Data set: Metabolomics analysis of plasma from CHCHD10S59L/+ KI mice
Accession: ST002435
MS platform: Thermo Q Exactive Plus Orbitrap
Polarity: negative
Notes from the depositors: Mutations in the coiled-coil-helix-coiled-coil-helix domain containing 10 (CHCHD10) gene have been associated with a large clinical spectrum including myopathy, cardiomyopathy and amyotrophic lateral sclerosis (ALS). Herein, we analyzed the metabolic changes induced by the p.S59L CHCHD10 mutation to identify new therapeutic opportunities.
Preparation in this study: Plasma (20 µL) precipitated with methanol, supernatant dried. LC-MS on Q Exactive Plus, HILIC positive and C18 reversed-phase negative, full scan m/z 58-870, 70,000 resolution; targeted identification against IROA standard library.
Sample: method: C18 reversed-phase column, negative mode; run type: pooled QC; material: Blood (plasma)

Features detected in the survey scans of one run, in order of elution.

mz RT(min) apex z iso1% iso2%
379.235 13.59 4.1e5 - - -
101.023 13.59 2.7e5 - - -
113.023 13.59 2.7e5 - - -
171.946 13.59 2.2e5 - - -
111.019 13.59 1.9e5 - - -
608.357 13.60 7.1e5 1 34 -
745.298 13.60 4.2e5 - - -
71.012 13.60 1.6e5 - - -
613.265 13.61 4.1e5 - - -
678.312 13.61 2.8e5 - - -
568.355 13.61 1.6e5 - - -
463.292 13.61 9.1e5 1 27 -
738.277 13.61 6.5e5 - - -
481.313 13.61 6.1e5 - - -
224.129 13.61 3.8e5 - - -
671.293 13.61 3.1e5 - - -
255.233 13.61 2.9e5 - - -
680.250 13.61 2.7e5 1 55 -
533.303 13.61 1.6e5 - - -
225.061 13.61 1.6e5 - - -
694.265 13.62 2.8e5 - - -
399.276 13.62 1.9e5 - - -
626.277 13.62 1.1e6 1 50 14
612.262 13.62 8.7e5 - - -
532.299 13.62 4.4e5 - - -
531.306 13.62 3.7e5 - - -
610.325 13.63 7.4e5 1 18 -
567.351 13.63 7.1e5 - - -
594.342 13.63 6.1e5 - - -
598.291 13.63 4.3e5 - - -
670.396 13.63 3.5e5 - - -
688.263 13.63 2.1e5 - - -
256.156 13.63 4.5e5 1 19 -
600.287 13.63 1.7e5 - - -
510.254 13.63 1.6e5 1 36 -
806.503 13.63 1.6e5 - - -
670.290 13.64 9.1e5 - - -
806.265 13.64 3.3e5 - - -
666.278 13.64 1.9e5 - - -
739.282 13.64 1.8e5 - - -
269.188 13.66 1.6e5 - - -
539.418 13.66 2.4e5 - - -
342.265 13.66 2.0e5 - - -
173.925 13.67 5.1e5 - - -
478.294 13.67 2.9e5 1 26 -
351.255 13.67 1.8e5 1 30 -
299.260 13.68 2.8e5 - - -
595.346 13.68 1.9e5 - - -
813.285 13.68 1.7e5 - - -
658.334 13.69 2.8e5 - - -
471.381 13.70 8.8e5 1 29 -
431.318 13.70 2.0e5 1 27 -
557.327 13.71 5.9e5 1 44 13
344.281 13.71 2.8e5 - - -
115.932 13.71 2.2e5 - - -
297.244 13.71 7.6e5 1 20 -
443.302 13.71 3.0e5 - - -
584.357 13.71 2.8e5 1 35 -
414.136 13.71 2.5e5 1 31 -
375.133 13.71 1.9e5 - - -
512.269 13.72 5.4e5 1 29 -
425.148 13.72 3.1e5 - - -
493.135 13.72 2.0e5 - - -
524.408 13.72 1.7e5 - - -
295.189 13.72 7.4e5 1 22 -
227.201 13.72 7.0e5 1 16 -
431.164 13.72 2.8e5 1 15 -
357.160 13.73 3.6e5 1 17 -
363.177 13.73 3.0e5 1 24 -
356.130 13.73 3.9e5 1 29 -
561.122 13.73 1.6e5 - - -
313.165 13.74 2.2e5 - - -
446.300 13.74 1.8e5 - - -
114.989 13.74 1.8e5 - - -
399.276 13.75 2.6e5 1 26 -
445.297 13.76 5.0e5 - - -
313.239 13.76 2.7e5 - - -
503.300 13.76 1.7e5 1 39 -
435.312 13.77 7.7e5 1 27 -
498.291 13.77 6.5e5 1 30 -
379.157 13.77 4.0e5 - - -
104.953 13.77 2.0e5 - - -
367.247 13.78 3.0e5 - - -
369.205 13.79 4.2e5 1 24 -
401.143 13.79 1.8e5 - - -
437.193 13.79 1.7e5 - - -
312.173 13.79 8.4e5 - - -
341.270 13.79 2.7e5 1 24 -
299.920 13.79 1.6e5 - - -
634.373 13.80 1.7e5 - - -
285.244 13.80 7.5e5 1 28 -
377.143 13.80 2.4e5 1 22 -
437.291 13.80 1.8e5 - - -
277.218 13.81 8.6e5 1 21 -
489.308 13.81 3.8e5 1 35 -
443.302 13.81 2.8e5 1 41 -
419.302 13.82 6.5e5 1 26 -
335.260 13.82 3.5e5 1 23 -
455.317 13.82 2.6e5 1 30 -
345.205 13.82 2.2e5 1 27 -
